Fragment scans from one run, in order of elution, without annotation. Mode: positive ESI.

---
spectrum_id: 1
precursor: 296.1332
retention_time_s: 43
mz: [296.1353, 294.1291, 263.0864, 261.0748, 243.0731, 227.0460, 209.0375, 207.0389, 188.0591, 169.1396, 167.0704, 165.0976, 164.0923, 162.0726, 160.9948, 156.0461, 153.0471, 152.0582, 149.0656, 137.0621, 136.0620, 135.0241, 125.0735, 120.0428, 109.0549, 95.0390]
intensity: [75, 36, 51, 73, 47, 30, 45, 50, 49, 33, 60, 110, 999, 91, 35, 49, 35, 286, 40, 33, 220, 68, 71, 51, 33, 35]

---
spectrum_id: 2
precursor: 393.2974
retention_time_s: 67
mz: [393.2935, 281.1729, 198.1344, 197.1285, 195.1125, 180.0951, 169.1428, 141.1439, 100.0767]
intensity: [266, 40, 177, 999, 64, 44, 90, 58, 67]

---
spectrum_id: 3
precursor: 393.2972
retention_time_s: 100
mz: [393.2968, 329.0896, 311.0682, 308.1475, 301.0839, 285.0840, 283.1767, 267.0840, 216.0928, 212.1560, 211.1450, 210.1207, 209.1267, 207.0661, 195.0869, 194.1178, 183.1473, 168.0522, 166.0832, 155.0800, 154.0676, 153.1394, 138.1426, 125.0544, 124.1206, 114.0891, 113.0694, 98.0593]
intensity: [246, 44, 39, 38, 38, 93, 31, 44, 43, 70, 999, 40, 216, 44, 37, 36, 66, 31, 31, 36, 52, 38, 32, 46, 40, 38, 29, 40]

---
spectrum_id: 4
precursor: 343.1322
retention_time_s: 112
mz: [343.1282, 341.1206, 325.1316, 323.1479, 319.1070, 318.1103, 317.0851, 303.1201, 301.1094, 295.1197, 291.0516, 285.1248, 269.0643, 255.1288, 241.0985, 238.1180, 224.1049, 213.0652, 212.1703, 211.1459, 205.1121, 183.1578, 154.0880, 138.1238, 138.0567, 137.0591, 135.0915, 97.9817]
intensity: [999, 48, 98, 37, 43, 39, 61, 53, 39, 51, 37, 47, 67, 55, 62, 74, 65, 53, 72, 201, 70, 92, 36, 42, 42, 46, 39, 46]

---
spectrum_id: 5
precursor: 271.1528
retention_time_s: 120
mz: [269.1299, 267.1000, 257.1258, 256.1034, 249.0870, 243.0684, 242.1040, 239.1198, 232.0712, 225.0589, 220.0621, 214.0618, 212.1562, 211.1470, 207.0777, 197.1075, 195.0984, 193.1447, 183.1495, 165.0899, 155.0627, 138.0863, 136.0578, 124.0095, 114.0935, 111.0701, 109.0760, 98.0581]
intensity: [69, 124, 67, 67, 87, 110, 75, 93, 95, 69, 66, 93, 118, 999, 74, 77, 82, 67, 66, 796, 81, 78, 133, 67, 66, 86, 114, 140]

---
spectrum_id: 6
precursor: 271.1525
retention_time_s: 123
mz: [271.1535, 256.0814, 255.0877, 253.1084, 243.1004, 239.1335, 232.0735, 218.1004, 215.0597, 214.0579, 212.1467, 211.1463, 208.0928, 197.1085, 181.1130, 176.0504, 166.0926, 165.0905, 163.0743, 154.0539, 144.0962, 142.0890, 138.0773, 133.0481, 130.0649, 128.0534, 111.0656, 98.0606]
intensity: [102, 96, 119, 63, 93, 64, 140, 47, 58, 153, 119, 287, 59, 61, 72, 46, 67, 999, 108, 67, 47, 56, 79, 58, 46, 78, 82, 110]

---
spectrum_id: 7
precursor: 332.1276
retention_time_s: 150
mz: [332.1279, 330.1958, 329.1846, 296.1074, 268.1130, 252.1171, 250.0969, 239.1246, 225.1131, 209.1119, 206.0483, 204.0401, 195.0979, 186.0358, 177.0905, 168.0727, 165.0885, 164.0728, 163.0727, 160.0520, 158.0418, 123.0909, 105.0092, 91.0496]
intensity: [118, 21, 21, 28, 23, 43, 38, 35, 56, 31, 57, 257, 35, 38, 125, 23, 74, 75, 999, 36, 52, 27, 20, 30]

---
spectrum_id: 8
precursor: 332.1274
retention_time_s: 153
mz: [329.2109, 296.1055, 287.1277, 286.1194, 268.1115, 252.1055, 250.1014, 239.1243, 225.1015, 222.1122, 209.1189, 206.0426, 204.0436, 195.1001, 188.0407, 186.0344, 177.0912, 165.0880, 164.0772, 163.0735, 162.0499, 160.0408, 158.0394, 150.0806, 134.0591, 124.0734, 122.0888, 93.0687]
intensity: [34, 41, 38, 42, 55, 45, 42, 98, 44, 25, 30, 107, 249, 66, 37, 46, 150, 104, 58, 999, 37, 50, 115, 32, 29, 42, 42, 37]

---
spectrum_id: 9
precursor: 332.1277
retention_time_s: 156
mz: [332.1320, 330.1957, 329.1987, 296.1030, 288.1236, 286.1180, 268.1164, 256.0989, 252.1144, 239.1224, 225.1186, 209.1159, 206.0454, 205.0595, 204.0390, 195.0945, 193.0868, 186.0332, 177.0900, 168.0704, 165.0903, 164.0775, 163.0740, 160.0387, 158.0410, 130.0624, 125.0679, 122.0931]
intensity: [219, 27, 38, 52, 38, 26, 34, 24, 26, 86, 54, 52, 64, 24, 259, 38, 29, 34, 129, 30, 136, 60, 999, 33, 70, 23, 23, 61]

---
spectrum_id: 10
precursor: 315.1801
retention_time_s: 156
mz: [298.1652, 271.1300, 258.1386, 257.1476, 243.1219, 239.1180, 239.0271, 209.1138, 206.0742, 185.0697, 179.1032, 178.0893, 177.0936, 165.0913, 164.0760, 163.0729, 158.0649, 157.0889, 148.0482, 144.0915, 136.0638, 135.0845, 132.0405, 130.0712, 127.1201, 120.0648, 109.0536, 95.0032]
intensity: [33, 49, 59, 66, 56, 35, 35, 120, 32, 30, 60, 32, 292, 44, 140, 999, 33, 37, 36, 33, 39, 35, 38, 34, 31, 39, 37, 33]

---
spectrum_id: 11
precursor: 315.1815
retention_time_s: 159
mz: [298.1395, 255.1111, 246.1005, 245.0390, 209.1101, 202.1046, 185.0771, 178.0893, 177.0912, 165.0846, 164.0748, 163.0728, 158.0606, 136.0672, 120.0815, 109.0474, 107.0339]
intensity: [31, 28, 22, 20, 69, 21, 29, 35, 244, 32, 102, 999, 25, 38, 25, 24, 26]

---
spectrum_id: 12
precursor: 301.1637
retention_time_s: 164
mz: [289.1433, 284.2014, 266.1117, 258.0833, 255.1522, 245.0956, 242.0952, 241.0815, 239.1076, 231.2052, 230.0727, 229.1386, 228.1304, 223.0694, 211.0880, 209.1072, 204.1038, 200.0996, 197.1211, 170.0562, 165.0864, 164.0686, 163.0728, 159.0895, 151.0742, 136.0596, 131.0692, 130.0639]
intensity: [68, 83, 64, 55, 142, 153, 263, 169, 64, 88, 83, 55, 72, 162, 118, 85, 59, 59, 59, 55, 110, 103, 456, 57, 55, 123, 149, 999]

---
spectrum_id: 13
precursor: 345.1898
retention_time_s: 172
mz: [345.1945, 343.1943, 335.1245, 329.1159, 299.1074, 268.1253, 257.1000, 255.0905, 253.1338, 248.9991, 239.1295, 234.0927, 231.1105, 217.1530, 215.0701, 213.0636, 209.1144, 179.0704, 178.0583, 177.0922, 169.0700, 167.0732, 164.0903, 163.0728, 151.0781, 145.0193, 136.0603, 109.0522]
intensity: [66, 151, 189, 84, 53, 53, 92, 60, 58, 63, 49, 92, 66, 49, 74, 47, 115, 55, 50, 384, 78, 47, 83, 999, 115, 53, 86, 73]

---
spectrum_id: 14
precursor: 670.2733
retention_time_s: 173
mz: [655.1275, 627.1346, 599.0958, 526.6959, 526.1892, 399.1838, 393.3064, 365.0785, 348.0703, 347.0661, 338.0788, 337.0717, 321.0868, 320.0706, 319.0580, 309.0761, 302.2072, 283.0593, 282.0502, 281.0504, 177.1280, 176.1301, 159.1223, 158.1179, 145.0853, 127.0750, 113.0578, 95.0469]
intensity: [48, 58, 53, 134, 170, 65, 84, 90, 51, 369, 266, 999, 44, 50, 86, 100, 46, 50, 80, 511, 83, 740, 141, 808, 310, 100, 399, 170]

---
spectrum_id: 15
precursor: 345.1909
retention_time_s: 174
mz: [300.1372, 297.1840, 286.1375, 285.1740, 269.1233, 261.0757, 252.0762, 248.0825, 240.0989, 239.1224, 233.0762, 217.1409, 215.0839, 211.1485, 209.1135, 185.1241, 181.1074, 178.0927, 177.0893, 169.0743, 164.0663, 163.0719, 158.0589, 155.0542, 149.0523, 145.0322, 138.0910, 136.0600]
intensity: [76, 63, 73, 84, 88, 65, 82, 63, 80, 195, 65, 80, 189, 73, 126, 61, 86, 195, 613, 147, 126, 999, 124, 97, 126, 191, 78, 76]

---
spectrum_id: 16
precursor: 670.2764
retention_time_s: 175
mz: [655.1377, 589.1000, 526.7045, 526.1909, 439.1369, 365.0769, 348.0818, 347.0672, 339.0835, 338.0760, 337.0731, 322.0803, 319.0638, 309.0710, 302.1967, 282.0492, 281.0494, 177.1306, 176.1290, 159.1216, 158.1179, 146.0915, 145.0866, 140.1052, 127.0731, 114.0864, 113.0588, 95.0490]
intensity: [42, 48, 90, 149, 53, 162, 55, 268, 64, 299, 990, 37, 75, 188, 50, 147, 563, 40, 978, 107, 999, 79, 353, 54, 143, 69, 470, 130]

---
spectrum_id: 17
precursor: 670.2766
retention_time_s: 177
mz: [589.1154, 571.1019, 527.1916, 526.6964, 526.1919, 365.0814, 348.0682, 347.0711, 339.0818, 338.0760, 337.0730, 325.1979, 323.1850, 321.0722, 319.0580, 309.0776, 302.1987, 282.0530, 281.0505, 177.1286, 176.1288, 159.1204, 158.1166, 145.0851, 127.0758, 114.0870, 113.0602, 95.0491]
intensity: [50, 52, 46, 100, 115, 122, 55, 245, 58, 264, 999, 52, 44, 43, 119, 130, 47, 52, 474, 58, 633, 55, 804, 278, 131, 90, 315, 126]

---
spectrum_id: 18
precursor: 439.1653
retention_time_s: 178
mz: [437.2532, 391.1677, 315.1064, 311.0967, 298.1042, 285.1254, 267.1040, 257.1205, 253.1264, 250.0968, 208.0578, 207.1024, 206.0494, 204.0481, 193.0870, 188.0301, 186.0340, 177.0713, 163.0824, 146.0597, 136.0586, 127.0547, 126.0555, 124.0705, 109.0498, 108.0429, 107.0513, 102.0553]
intensity: [75, 29, 32, 39, 25, 34, 27, 43, 25, 40, 28, 32, 64, 55, 30, 34, 51, 29, 46, 39, 45, 56, 634, 58, 61, 999, 28, 28]

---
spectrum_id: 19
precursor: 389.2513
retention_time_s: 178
mz: [389.2535, 387.2347, 386.1775, 376.1713, 373.1806, 358.1469, 340.1627, 331.2173, 329.1779, 297.1560, 293.1084, 287.1484, 265.0915, 258.1353, 257.1279, 243.1085, 242.1064, 241.1221, 233.0917, 227.0090, 221.0611, 214.1086, 213.1174, 212.0546, 151.0704, 137.0966, 111.0449, 101.0577]
intensity: [999, 22, 11, 8, 50, 7, 8, 15, 9, 7, 8, 9, 10, 25, 151, 20, 74, 21, 11, 8, 9, 12, 7, 9, 9, 10, 13, 12]

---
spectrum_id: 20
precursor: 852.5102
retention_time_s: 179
mz: [852.5068, 850.4982, 713.1098, 694.0797, 637.1028, 571.1586, 372.1127, 369.1060, 366.1132, 365.0922, 353.0704, 347.0649, 339.0850, 338.0690, 337.0724, 325.0642, 309.0832, 291.0773, 282.0565, 281.0517, 240.0651, 209.1386, 176.1254, 158.1162, 127.0751, 113.0618, 112.0766, 95.0461]
intensity: [999, 213, 46, 27, 28, 27, 28, 27, 60, 24, 38, 33, 36, 29, 133, 55, 33, 39, 71, 245, 33, 26, 82, 153, 37, 95, 38, 51]

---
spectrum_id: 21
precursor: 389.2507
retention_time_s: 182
mz: [389.2470, 387.2334, 303.1790, 297.0594, 274.0826, 270.1067, 264.1718, 260.1097, 249.0794, 243.0823, 234.0717, 223.1265, 220.0627, 218.0948, 216.1058, 207.0501, 195.0972, 181.1038, 177.0978, 166.0793, 165.0944, 163.0759, 160.0903, 129.0608, 111.0576, 101.0606, 91.0506]
intensity: [999, 511, 75, 55, 51, 57, 66, 81, 104, 49, 57, 74, 92, 57, 74, 75, 53, 57, 175, 55, 79, 92, 53, 72, 49, 72, 94]

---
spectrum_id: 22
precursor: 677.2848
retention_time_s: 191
mz: [673.1301, 571.1130, 526.6871, 526.2013, 439.1386, 413.2104, 393.3092, 365.0785, 349.0839, 347.0646, 338.0778, 337.0718, 321.0747, 319.0585, 310.0840, 309.0829, 282.0515, 281.0471, 178.1307, 176.1277, 159.1151, 158.1163, 145.0830, 128.0788, 127.0732, 114.0898, 113.0570, 95.0424]
intensity: [83, 73, 82, 100, 81, 318, 93, 107, 64, 373, 249, 760, 114, 77, 65, 185, 93, 427, 61, 772, 142, 999, 184, 76, 325, 99, 153, 67]

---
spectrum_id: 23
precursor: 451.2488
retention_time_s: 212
mz: [329.1949, 284.1553, 283.1505, 254.1438, 253.1429, 208.1013, 207.1003, 193.1183, 178.0907, 177.0899]
intensity: [66, 26, 212, 31, 117, 70, 414, 25, 79, 999]

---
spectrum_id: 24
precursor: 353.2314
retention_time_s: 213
mz: [353.2300, 351.1981, 350.1757, 349.2068, 335.2234, 333.1807, 315.1686, 303.8769, 287.1324, 284.1747, 273.0921, 269.0883, 259.1242, 252.0657, 251.0995, 247.0821, 243.0783, 230.1251, 229.0828, 223.0928, 211.0667, 210.0717, 196.1038, 175.0979, 173.0400, 149.0887, 121.0643, 120.0806]
intensity: [999, 130, 26, 23, 25, 47, 27, 29, 64, 40, 24, 33, 22, 31, 45, 131, 32, 29, 59, 22, 39, 22, 23, 33, 33, 26, 36, 34]

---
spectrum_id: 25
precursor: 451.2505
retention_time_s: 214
mz: [329.1965, 284.1573, 283.1524, 254.1482, 253.1429, 223.1319, 208.1041, 207.1011, 178.0924, 177.0898]
intensity: [62, 40, 205, 24, 130, 30, 65, 314, 77, 999]

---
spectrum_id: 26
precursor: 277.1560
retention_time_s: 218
mz: [261.0676, 260.1889, 252.0875, 251.0829, 235.0855, 234.0732, 233.0723, 232.1075, 206.0751, 205.0784, 163.0755, 136.0614]
intensity: [48, 36, 22, 203, 35, 77, 738, 24, 97, 999, 22, 75]

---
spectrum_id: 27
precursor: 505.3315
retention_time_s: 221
mz: [505.3338, 503.2422, 486.2902, 473.2302, 463.1477, 449.2439, 441.1910, 413.2025, 393.2967, 385.1904, 383.1939, 381.1823, 325.1697, 295.1272, 291.0165, 277.1722, 268.1221, 252.1568, 225.0824, 221.0387, 207.1010, 201.1782, 177.0825, 165.0879, 163.0797, 151.0723, 136.0628, 120.0845]
intensity: [999, 77, 33, 33, 43, 32, 36, 36, 45, 35, 49, 32, 31, 32, 30, 36, 46, 32, 32, 39, 37, 35, 33, 42, 34, 39, 29, 29]

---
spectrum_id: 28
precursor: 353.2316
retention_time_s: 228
mz: [353.2322, 351.1873, 334.1659, 333.1717, 303.1440, 294.0963, 293.1680, 276.0913, 258.0819, 257.0756, 249.1048, 247.0834, 245.0374, 243.1003, 241.0807, 239.0830, 235.0797, 229.0802, 225.0920, 217.0712, 211.0640, 203.0772, 199.0546, 165.0830, 164.0767, 163.0707, 153.1296, 109.1012]
intensity: [999, 152, 26, 144, 36, 28, 43, 26, 100, 31, 34, 72, 24, 32, 23, 37, 24, 90, 36, 24, 72, 30, 26, 44, 28, 38, 28, 45]

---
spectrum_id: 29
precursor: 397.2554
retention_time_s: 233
mz: [397.2589, 395.3020, 394.2858, 378.1276, 354.1599, 323.0934, 321.1634, 299.1089, 285.1427, 258.0613, 246.1409, 234.1168, 212.1230, 209.1441, 203.0663, 202.0754, 185.0646, 177.1173]
intensity: [999, 211, 319, 242, 134, 278, 144, 227, 196, 201, 196, 129, 139, 175, 144, 185, 227, 175]

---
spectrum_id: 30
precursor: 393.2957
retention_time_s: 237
mz: [393.2928, 391.1405, 333.1712, 332.0691, 329.1772, 321.0971, 304.1543, 281.1787, 279.1026, 267.0817, 262.1313, 253.1407, 252.1633, 251.0900, 249.0689, 245.1455, 235.0667, 178.0975, 177.0892, 163.0836, 151.0778, 145.0626, 125.0946, 121.0571, 97.1047]
intensity: [175, 999, 69, 30, 46, 31, 57, 32, 28, 35, 28, 32, 55, 28, 57, 30, 31, 31, 208, 51, 63, 35, 50, 70, 42]

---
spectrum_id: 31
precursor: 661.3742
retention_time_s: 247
mz: [329.1968, 315.1763, 313.1649, 285.1713, 284.1564, 283.1534, 253.1421, 240.1238, 239.1260, 237.1079, 223.1340, 209.1153, 208.1004, 207.0996, 179.0981, 178.0904, 177.0897, 164.0731, 163.0736]
intensity: [38, 49, 20, 32, 54, 532, 173, 72, 418, 49, 29, 158, 100, 625, 21, 112, 999, 76, 635]

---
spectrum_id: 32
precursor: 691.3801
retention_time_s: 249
mz: [329.1926, 313.1710, 285.1676, 284.1563, 283.1525, 269.1391, 254.1382, 253.1449, 240.1329, 239.1257, 237.1101, 223.1340, 209.1134, 208.1032, 207.1003, 193.1201, 178.0918, 177.0895, 163.0743]
intensity: [55, 21, 27, 55, 442, 72, 38, 150, 20, 98, 34, 35, 27, 87, 759, 22, 87, 999, 248]

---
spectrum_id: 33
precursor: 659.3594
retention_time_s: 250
mz: [659.3634, 644.3464, 498.2802, 407.0739, 398.0646, 393.2996, 376.1546, 351.0660, 333.0667, 329.2003, 318.1540, 291.0804, 284.1677, 283.1593, 276.0924, 253.1387, 249.1053, 240.1342, 239.1246, 237.1055, 213.0090, 209.1203, 208.0934, 207.1020, 178.0914, 177.0894, 163.0731]
intensity: [47, 50, 52, 56, 75, 60, 47, 48, 75, 54, 63, 192, 73, 347, 52, 192, 56, 60, 93, 80, 82, 69, 61, 440, 121, 999, 203]

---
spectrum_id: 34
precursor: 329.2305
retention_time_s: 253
mz: [329.2295, 312.0602, 281.1880, 237.1054, 209.1187, 208.0981, 181.0118, 177.0918, 163.0793, 161.1021, 136.0668, 105.0706]
intensity: [999, 85, 42, 52, 47, 76, 34, 128, 88, 53, 46, 35]

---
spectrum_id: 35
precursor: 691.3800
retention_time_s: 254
mz: [445.2093, 419.1403, 393.2987, 387.6678, 374.0112, 354.1293, 345.1751, 341.1933, 319.1863, 316.1744, 284.1570, 283.1514, 269.1335, 254.1201, 253.1416, 240.1250, 239.1223, 238.1207, 237.1087, 209.1137, 208.1050, 207.0986, 193.1185, 178.0836, 177.0879, 164.0633, 163.0715, 158.1126]
intensity: [47, 51, 61, 49, 45, 51, 47, 48, 51, 66, 92, 426, 90, 36, 307, 58, 279, 53, 79, 58, 84, 876, 39, 74, 999, 33, 335, 42]

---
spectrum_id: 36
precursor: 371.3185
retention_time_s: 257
mz: [369.1673, 349.2769, 333.1722, 332.1997, 331.1931, 297.1119, 283.1632, 269.1192, 255.1573, 253.1333, 237.1151, 234.1218, 231.0599, 228.0979, 212.0589, 208.1029, 207.1020, 203.0353, 184.1348, 179.0797, 178.0909, 177.0890, 165.1095, 157.0925, 151.0813, 129.0565, 111.0439, 101.0572]
intensity: [88, 42, 37, 59, 39, 35, 35, 48, 45, 90, 53, 42, 41, 35, 32, 88, 413, 35, 53, 54, 104, 999, 50, 34, 38, 39, 158, 276]

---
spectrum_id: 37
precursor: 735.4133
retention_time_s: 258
mz: [475.2233, 330.1996, 329.1972, 284.1563, 283.1525, 254.1486, 253.1425, 237.1144, 223.1296, 208.1013, 207.1009, 193.1171, 178.0915, 177.0895, 163.0758]
intensity: [25, 42, 136, 72, 457, 23, 116, 42, 75, 90, 654, 29, 80, 999, 34]

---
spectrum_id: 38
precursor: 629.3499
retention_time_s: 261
mz: [284.1527, 283.1545, 253.1413, 208.1035, 207.0999, 178.0949, 177.0902]
intensity: [83, 405, 93, 59, 405, 77, 999]

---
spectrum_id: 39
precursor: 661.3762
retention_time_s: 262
mz: [284.1542, 283.1531, 253.1415, 239.1274, 208.1047, 207.1001, 178.0921, 177.0901, 163.0738]
intensity: [103, 590, 107, 36, 80, 745, 79, 999, 41]

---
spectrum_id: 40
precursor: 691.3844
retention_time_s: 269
mz: [658.1245, 657.1477, 639.1296, 610.0768, 339.0955, 337.0719, 335.0828, 323.0953, 322.0880, 321.0800, 311.0738, 294.0713, 293.0786, 285.1680, 284.1552, 283.1544, 283.0555, 269.1307, 254.1537, 253.1389, 241.0519, 239.1290, 209.1053, 208.1033, 207.1016, 178.0932, 177.0898, 163.0708]
intensity: [24, 34, 54, 28, 30, 114, 27, 26, 61, 249, 23, 34, 23, 32, 58, 738, 33, 36, 31, 178, 40, 63, 37, 98, 824, 46, 999, 78]

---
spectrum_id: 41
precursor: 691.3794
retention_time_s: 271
mz: [337.0710, 321.0757, 313.1655, 285.1690, 284.1551, 283.1528, 254.1404, 253.1411, 239.1265, 208.1036, 207.1007, 178.0907, 177.0896, 163.0732]
intensity: [29, 49, 35, 22, 123, 559, 22, 157, 46, 76, 778, 95, 999, 70]

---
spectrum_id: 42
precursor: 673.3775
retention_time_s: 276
mz: [329.1886, 284.1557, 283.1527, 253.1401, 208.1029, 207.1004, 178.0904, 177.0901]
intensity: [34, 51, 297, 79, 76, 574, 104, 999]

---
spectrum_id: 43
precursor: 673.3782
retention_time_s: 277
mz: [393.2975, 329.2004, 284.1581, 283.1510, 253.1412, 208.1049, 207.1017, 178.0938, 177.0897]
intensity: [20, 30, 45, 400, 107, 60, 521, 72, 999]

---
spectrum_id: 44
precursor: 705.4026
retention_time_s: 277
mz: [329.1946, 284.1569, 283.1532, 253.1434, 208.1042, 207.1004, 178.0898, 177.0901]
intensity: [34, 77, 507, 104, 85, 675, 77, 999]

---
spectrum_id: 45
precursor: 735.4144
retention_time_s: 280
mz: [330.1970, 329.1969, 284.1571, 283.1528, 253.1432, 223.1321, 208.1028, 207.1007, 178.0907, 177.0900]
intensity: [26, 100, 57, 324, 80, 21, 77, 644, 77, 999]

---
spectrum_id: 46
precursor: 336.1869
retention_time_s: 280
mz: [334.2250, 333.2349, 283.1633, 277.2054, 253.1481, 237.1175, 232.9971, 223.1212, 208.1005, 207.0989, 178.0920, 177.0901, 162.0498, 161.0957, 91.0446]
intensity: [63, 53, 198, 86, 104, 74, 51, 51, 102, 282, 76, 999, 49, 51, 82]

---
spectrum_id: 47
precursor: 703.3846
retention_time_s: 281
mz: [284.1534, 283.1524, 254.1519, 253.1410, 208.1036, 207.1005, 178.0907, 177.0888]
intensity: [55, 301, 29, 79, 42, 499, 87, 999]

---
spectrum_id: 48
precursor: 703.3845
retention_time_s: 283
mz: [477.2296, 448.2107, 427.1910, 393.2911, 379.2288, 369.1919, 366.2255, 363.2059, 337.1700, 336.2180, 335.2202, 334.2007, 331.2128, 311.2602, 284.1535, 283.1525, 281.1851, 270.0812, 254.1173, 253.1334, 229.0780, 208.1115, 207.1016, 195.1035, 193.1012, 178.0978, 177.0898, 121.1028]
intensity: [53, 60, 92, 129, 80, 80, 92, 55, 49, 162, 724, 93, 92, 205, 134, 981, 76, 70, 72, 121, 99, 121, 534, 49, 60, 158, 999, 56]

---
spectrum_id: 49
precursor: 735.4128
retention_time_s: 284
mz: [733.5064, 448.1776, 429.1656, 380.2523, 379.2484, 367.0309, 365.2226, 335.2415, 330.2014, 329.1938, 313.1528, 311.2595, 285.1618, 284.1512, 283.1542, 269.1540, 254.1491, 253.1416, 239.1246, 208.1039, 207.0999, 206.1537, 178.0896, 177.0895]
intensity: [27, 22, 20, 72, 229, 22, 33, 24, 21, 88, 21, 46, 21, 107, 469, 20, 42, 157, 29, 110, 705, 22, 125, 999]

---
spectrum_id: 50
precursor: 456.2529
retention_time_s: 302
mz: [454.3016, 453.3017, 438.3347, 406.1816, 394.2776, 393.2996, 373.2153, 359.2653, 351.1562, 329.2155, 319.1246, 314.2812, 313.2771, 312.1876, 309.1592, 302.2429, 282.2800, 275.2642, 273.1847, 257.2555, 237.1096, 177.0825, 163.0677, 123.1186, 121.1040, 119.0915, 109.0990, 95.0814]
intensity: [36, 47, 32, 50, 36, 52, 45, 43, 53, 88, 34, 160, 999, 35, 35, 32, 63, 44, 48, 101, 58, 61, 52, 39, 40, 44, 62, 38]

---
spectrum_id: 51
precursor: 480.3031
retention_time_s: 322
mz: [478.7878, 478.2885, 404.7181, 373.2897, 371.1945, 340.2957, 339.2901, 317.0667, 313.2796, 309.2995, 308.2979, 285.1370, 269.2199, 266.2097, 265.2914, 253.1405, 239.1156, 233.1485, 208.0932, 207.0961, 177.0907, 147.0241, 136.0648]
intensity: [148, 178, 86, 73, 96, 205, 999, 54, 150, 59, 107, 54, 71, 52, 98, 56, 111, 52, 61, 196, 215, 79, 136]

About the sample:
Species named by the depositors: Actinomyces
Acquired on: micrOTOF-Q II
Title: Marine Actinos including LomC and Lym standards
Tags: marine actinomycetes, antibiotics, microbial coculture
